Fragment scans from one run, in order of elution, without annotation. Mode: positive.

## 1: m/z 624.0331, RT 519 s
413.9774   209
455.9886   345
475.9911   239
477.9895   405
540.0050   1266
558.0151   396
622.0289   10000
624.0328   228

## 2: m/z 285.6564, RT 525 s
104.1060   8730
112.9899   5674
118.9207   7725
124.9989   3130
131.0000   2808
136.9290   7930
162.9456   7192
180.9559   2620
181.0304   2524
184.0732   10000
192.9587   5239
198.9661   3757
210.9666   3491
240.0329   2808

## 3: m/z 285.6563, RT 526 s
104.1065   5239
112.9917   3625
118.9201   3835
124.9979   2142
130.9995   1958
136.9276   8916
154.9434   3306
162.9459   7671
172.9538   2222
176.9963   1984
180.9577   2301
184.0708   10000
192.9589   2512
210.9664   3174

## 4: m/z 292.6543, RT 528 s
104.1039   1871
112.9908   2242
125.0005   2192
135.9179   2125
136.9302   2749
154.9408   2766
162.9461   9106
163.0131   1871
172.9508   1653
184.0709   10000
210.9657   2598
240.1033   2361
258.0364   1771
285.8015   1534

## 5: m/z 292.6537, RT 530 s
98.9839   1337
104.1069   4500
112.9926   2081
118.9205   1322
136.9324   2786
154.9385   1350
162.9451   2335
163.0132   1421
166.0625   1744
180.9587   2742
181.0259   1393
184.0722   10000
210.9648   1646
241.0029   1238

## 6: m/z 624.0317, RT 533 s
393.9704   230
413.9763   230
415.9712   285
455.9883   351
475.9929   281
477.9898   403
540.0056   1165
558.0175   457
622.0289   10000
624.0298   292

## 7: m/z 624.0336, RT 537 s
393.9713   224
413.9757   230
415.9729   253
455.9871   308
475.9934   350
477.9893   471
540.0067   1307
558.0192   404
622.0291   10000
624.0325   340

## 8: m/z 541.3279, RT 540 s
104.1062   5601
146.9780   1666
160.9279   1067
194.0010   1067
334.9626   1133
339.2232   1433
339.2873   2849
340.2930   1666
354.3247   1417
441.2400   1566
485.2601   10000
486.2639   2932
506.3660   1133
531.9990   1083

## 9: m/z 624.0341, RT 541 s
393.9716   225
413.9758   213
415.9716   228
455.9869   327
475.9944   338
477.9885   457
540.0051   1157
558.0149   519
622.0293   10000
624.0327   202

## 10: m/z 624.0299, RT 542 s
269.9380   204
331.9536   258
393.9697   369
413.9768   228
455.9882   228
475.9916   443
477.9870   592
540.0039   1429
541.0056   220
558.0168   460
622.0278   10000
624.0322   265

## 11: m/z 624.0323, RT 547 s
331.9547   211
393.9701   307
455.9866   303
475.9922   249
477.9904   558
540.0043   1238
558.0148   441
622.0291   10000
624.0310   289

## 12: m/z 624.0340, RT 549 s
393.9706   366
413.9773   298
455.9854   211
475.9927   240
477.9872   523
540.0057   1149
558.0147   511
622.0280   10000
624.0336   334

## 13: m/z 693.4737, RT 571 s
129.1051   836
200.0941   741
226.1432   812
311.9162   765
325.0464   980
417.2143   848
510.7542   789
535.8256   776
596.2020   801
601.9841   753
611.2681   836
615.2108   753
622.0237   1171
693.4700   10000

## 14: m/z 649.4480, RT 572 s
104.1078   920
266.9097   646
282.1361   646
330.6823   685
389.7739   695
492.2604   685
496.6993   627
546.6273   627
549.2128   646
559.6346   666
616.9694   724
622.0464   1058
631.3964   685
649.4497   10000

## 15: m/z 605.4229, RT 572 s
104.1063   920
208.0256   412
261.1340   448
342.3093   575
447.2279   515
452.1275   394
459.2194   539
477.2250   963
478.2201   569
478.2553   412
495.2339   920
499.2037   515
534.2439   569
605.4198   10000

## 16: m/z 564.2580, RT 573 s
136.9286   2625
192.9552   3018
266.9550   1343
344.0975   1426
391.0202   1509
459.2192   3140
460.2068   1818
468.2307   2252
477.2280   6631
495.2357   1694
509.6811   1405
534.2533   1674
561.3969   10000
562.3958   6572

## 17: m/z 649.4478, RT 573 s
184.0733   771
279.0123   771
361.9061   629
375.0282   648
421.1012   619
468.8252   695
495.9851   657
499.2038   943
523.0855   609
540.7057   733
557.6492   695
559.0883   609
638.2935   609
649.4476   10000

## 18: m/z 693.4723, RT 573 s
184.0700   844
248.1553   844
275.9821   784
279.0755   760
359.3399   808
377.9940   820
425.1705   905
467.1074   1001
496.1403   833
527.9673   917
540.0015   784
550.1550   772
579.3003   953
693.4780   10000

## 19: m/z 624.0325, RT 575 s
393.9703   338
415.9716   222
455.9900   245
475.9921   329
477.9899   442
540.0055   1205
541.0050   223
558.0170   340
622.0286   10000
624.0319   315

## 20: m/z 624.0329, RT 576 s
393.9701   383
455.9837   297
475.9940   309
477.9885   490
540.0047   1440
541.0107   229
558.0116   387
622.0291   10000
624.0338   274

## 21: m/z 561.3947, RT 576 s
188.9159   546
337.3052   501
367.9853   486
372.3197   539
405.7769   546
431.9478   614
459.2187   1422
462.3579   576
473.7418   471
477.2264   621
495.2430   861
515.1682   486
555.4612   471
561.3973   10000

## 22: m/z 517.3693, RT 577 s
197.0009   415
198.9442   415
240.9134   408
291.8933   619
299.3735   483
314.8332   517
316.3500   435
378.3424   435
379.6907   517
389.4752   415
391.0085   490
400.0207   435
511.3855   449
517.3702   10000

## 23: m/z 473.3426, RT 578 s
136.9198   605
144.1292   547
161.0113   589
187.0484   489
258.1037   547
298.0870   539
307.0077   754
326.3211   497
332.2259   564
352.0732   506
373.8267   539
411.0822   531
449.7524   514
473.3440   10000

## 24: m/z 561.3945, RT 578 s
176.9937   553
219.9463   582
232.9339   582
240.8362   544
244.9522   687
335.3599   553
348.0443   696
383.2202   716
445.3653   582
461.9901   573
477.2321   1708
495.2461   811
521.7892   592
561.3936   10000

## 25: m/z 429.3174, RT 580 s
128.9852   729
150.0669   717
168.0542   752
185.9070   740
200.9959   776
207.9395   752
221.8927   764
299.0155   787
307.2483   717
335.0538   952
336.3775   729
344.1012   740
379.0627   764
429.3176   10000

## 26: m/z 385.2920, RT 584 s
195.9881   986
197.0902   1002
206.9382   1017
214.9193   1350
220.0201   1077
262.9930   1746
270.9959   1032
272.0038   1093
280.8871   1183
294.9171   1002
310.8695   1047
314.2049   1138
356.3694   1002
385.2903   10000

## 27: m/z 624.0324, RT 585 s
393.9692   411
413.9791   251
415.9743   234
455.9878   207
475.9920   296
477.9885   567
540.0048   1434
558.0156   553
622.0287   10000
624.0311   381

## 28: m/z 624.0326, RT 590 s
393.9720   316
415.9733   242
455.9886   386
475.9954   297
477.9865   455
540.0056   1125
558.0151   395
622.0286   10000
624.0277   339

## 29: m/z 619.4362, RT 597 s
290.9304   1002
331.9541   1486
351.9569   1309
353.9582   897
393.9691   2859
413.9764   1536
415.9722   1128
455.9857   1377
475.9946   2556
477.9909   2788
540.0045   10000
541.0060   1092
558.0146   4167
619.4412   1575

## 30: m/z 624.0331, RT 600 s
331.9521   277
351.9612   206
393.9706   323
413.9742   238
415.9727   240
455.9886   286
475.9928   334
477.9889   498
540.0042   1313
541.0065   232
558.0186   551
622.0287   10000
624.0305   290

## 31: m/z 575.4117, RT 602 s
126.0434   1437
218.9469   1260
247.1030   1181
249.9581   1161
344.1418   1260
395.7967   1240
418.8703   1221
428.0274   1456
456.7350   1398
457.0243   1221
467.5033   1240
493.9794   1417
494.4705   1614
575.4106   10000

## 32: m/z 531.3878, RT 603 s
142.9776   1061
195.9380   1152
302.8927   1136
329.9551   1000
331.8955   1091
339.0583   1076
347.9328   1182
386.8127   1106
397.1518   1046
426.4025   1091
429.8244   1000
438.8372   1015
525.9799   1091
531.3865   10000

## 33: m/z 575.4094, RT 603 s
188.9203   1562
275.0769   1149
285.0099   1412
287.0377   1187
374.7546   1318
393.2074   1526
393.3318   1620
406.4950   1187
414.4746   1658
427.2701   1205
485.9704   1337
489.1168   2166
505.1353   1149
575.4122   10000

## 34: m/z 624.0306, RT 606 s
393.9697   260
413.9797   246
415.9739   215
475.9939   322
477.9881   494
540.0058   1242
558.0169   497
622.0291   10000
624.0277   347

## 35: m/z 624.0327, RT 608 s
393.9693   310
413.9755   238
455.9867   344
475.9922   360
477.9868   614
540.0043   1221
558.0165   552
622.0293   10000
624.0300   377

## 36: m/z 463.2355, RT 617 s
130.9956   624
175.0688   424
178.0179   449
317.3809   543
327.9121   449
343.1949   10000
343.4260   437
344.1975   3037
345.1983   711
346.0459   493
349.0512   524
361.2022   2377
362.2085   455
460.7995   486

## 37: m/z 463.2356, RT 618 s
112.9876   807
114.9203   531
157.0135   531
178.0226   942
267.0950   546
318.3816   539
341.8530   539
343.1944   10000
344.1969   1615
345.1993   988
346.2088   740
361.2036   3037
362.2117   1062
443.1714   628

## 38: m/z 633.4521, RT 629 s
132.0798   793
161.9849   885
215.0943   911
221.8659   806
292.8698   806
317.1857   1215
349.9812   978
436.7882   872
483.4202   859
502.8479   806
532.4948   819
559.4034   1030
592.4025   819
633.4565   10000

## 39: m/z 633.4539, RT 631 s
261.2176   1093
310.8905   916
325.0531   900
350.8789   1238
356.2041   948
384.1283   1013
454.6828   933
480.4930   933
504.4913   1093
516.8862   1077
534.1680   916
547.0737   1366
551.1917   964
633.4552   10000

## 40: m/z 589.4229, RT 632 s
109.1009   787
265.0659   753
265.9447   718
282.8986   741
310.8870   695
443.4226   683
449.5202   741
461.2929   695
489.9799   729
497.9867   718
520.8393   741
544.2517   741
573.8715   729
589.4283   10000

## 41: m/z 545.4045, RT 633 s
152.0506   939
188.9176   1237
241.0029   1073
295.1939   1028
326.8533   939
330.0742   954
362.9897   954
366.8028   1177
389.8600   1058
401.7459   924
426.9040   1073
447.2024   924
499.0569   1013
545.4001   10000

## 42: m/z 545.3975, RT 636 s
191.1259   771
195.1808   990
249.9673   784
274.1335   810
296.9196   784
312.9781   874
356.8915   990
358.8681   874
363.2245   1272
382.7601   771
409.9366   887
433.5331   823
437.6619   784
545.4008   10000

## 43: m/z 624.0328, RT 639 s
455.9888   278
475.9932   235
477.9917   479
540.0056   1043
558.0142   431
622.0292   10000
624.0338   433

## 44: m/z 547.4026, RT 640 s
167.0161   1080
195.0642   1064
229.1040   1033
293.1776   8794
294.1800   1361
311.1892   10000
312.1961   3115
329.2015   6777
330.1966   2113
397.1321   1017
448.7738   1049
456.4203   1096
545.3958   3176
547.3962   1049

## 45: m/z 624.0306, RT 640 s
393.9715   335
413.9767   285
415.9717   256
455.9883   280
475.9922   230
477.9899   452
540.0062   1310
558.0159   428
622.0291   10000
624.0377   208

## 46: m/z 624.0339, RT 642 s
393.9697   329
455.9855   267
475.9902   289
477.9880   604
540.0043   1259
558.0143   495
622.0286   10000
624.0320   212

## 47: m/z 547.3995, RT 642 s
293.1758   5991
293.2480   760
294.1797   1700
311.1878   10000
312.1965   1740
329.1983   2166
343.1677   760
403.8946   889
441.2292   837
449.7015   760
469.4716   928
488.3599   773
539.9977   928
545.3968   1185

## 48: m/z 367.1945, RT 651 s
133.0340   901
139.0046   942
154.0079   696
166.0324   798
179.0376   1177
209.0451   891
249.0801   942
251.1095   850
267.1145   737
277.1101   870
281.1749   1771
313.2144   706
359.0608   839
367.1959   10000

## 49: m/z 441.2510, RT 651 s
113.9792   1255
131.0088   1371
240.8794   1371
280.8104   1294
321.2099   4866
321.2838   1294
322.2119   2124
338.7104   1274
339.2197   10000
341.2325   1525
357.2257   3533
367.1973   1737
370.2184   1930
439.1712   1390

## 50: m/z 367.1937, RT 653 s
105.0015   1353
119.0864   679
151.0431   458
155.0123   449
175.1462   520
191.0386   604
209.0488   432
210.0529   498
237.0772   806
249.0773   687
255.0943   441
259.0975   467
351.2282   493
367.1938   10000

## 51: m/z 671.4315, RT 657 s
327.2169   516
343.1935   1790
344.1982   362
345.2318   296
351.2115   919
361.2065   362
367.1935   10000
368.1955   3132
368.2574   283
369.1967   598
385.2066   522
386.1926   296
653.4391   289
669.4354   286

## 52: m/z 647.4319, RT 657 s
159.1177   488
327.2130   706
328.2213   568
343.1933   7627
344.1956   1262
345.1828   380
345.2082   526
351.2154   375
361.2036   2014
362.2063   422
367.1939   10000
368.1999   2491
369.2021   717
629.4473   493

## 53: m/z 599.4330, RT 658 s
303.2125   335
319.1939   6719
320.1959   1427
323.1909   314
337.1552   210
337.2037   10000
338.2090   2062
339.2019   327
355.2165   685

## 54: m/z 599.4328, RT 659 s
319.1943   8569
319.2440   236
320.1952   1423
321.1981   305
321.2266   449
337.2043   10000
338.2078   1532
339.2114   292
355.2134   852

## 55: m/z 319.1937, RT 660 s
97.9668   1157
119.0901   617
133.0305   617
133.0973   693
137.0293   626
147.1144   1053
153.0253   1310
171.0278   712
185.0505   617
221.0815   1044
229.0980   645
245.1235   864
317.1788   626
319.1928   10000

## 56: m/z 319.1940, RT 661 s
97.9675   1293
109.0999   1025
110.9715   833
121.0441   737
124.9931   684
135.1094   1079
161.1351   1186
175.1004   790
193.0907   684
218.0731   748
239.0882   695
257.1135   695
317.1739   940
319.1929   10000

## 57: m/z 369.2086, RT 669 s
193.0532   1228
217.0516   1165
217.0721   1132
229.7996   1356
233.0813   1467
243.9367   1515
250.9220   1148
251.0923   1404
269.0977   1499
276.9850   2185
279.1321   1148
282.1528   1228
345.2268   1228
369.2095   10000

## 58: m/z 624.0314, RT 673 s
393.9703   303
415.9709   213
455.9867   312
475.9944   313
477.9871   600
540.0053   1520
558.0134   509
622.0281   10000
624.0284   281

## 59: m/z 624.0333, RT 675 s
393.9666   228
413.9767   258
415.9714   288
455.9850   264
475.9914   382
477.9890   446
540.0029   1265
558.0157   447
622.0289   10000

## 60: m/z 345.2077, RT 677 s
97.9676   1252
111.9801   1252
119.0837   1292
121.9546   1310
154.0291   1387
175.0504   1292
215.8803   1194
229.0498   1214
238.1045   1233
247.0969   1908
257.1486   1194
295.1887   1522
320.1739   1272
345.2104   10000

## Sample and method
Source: Mus musculus
Mass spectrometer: maXis
Preparation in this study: Aqueous and organic extraction fractions; LC-MS on a Bruker maXis QTOF.
Run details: extract: aqueous
Project: Mouse dataset
Keywords: Mouse
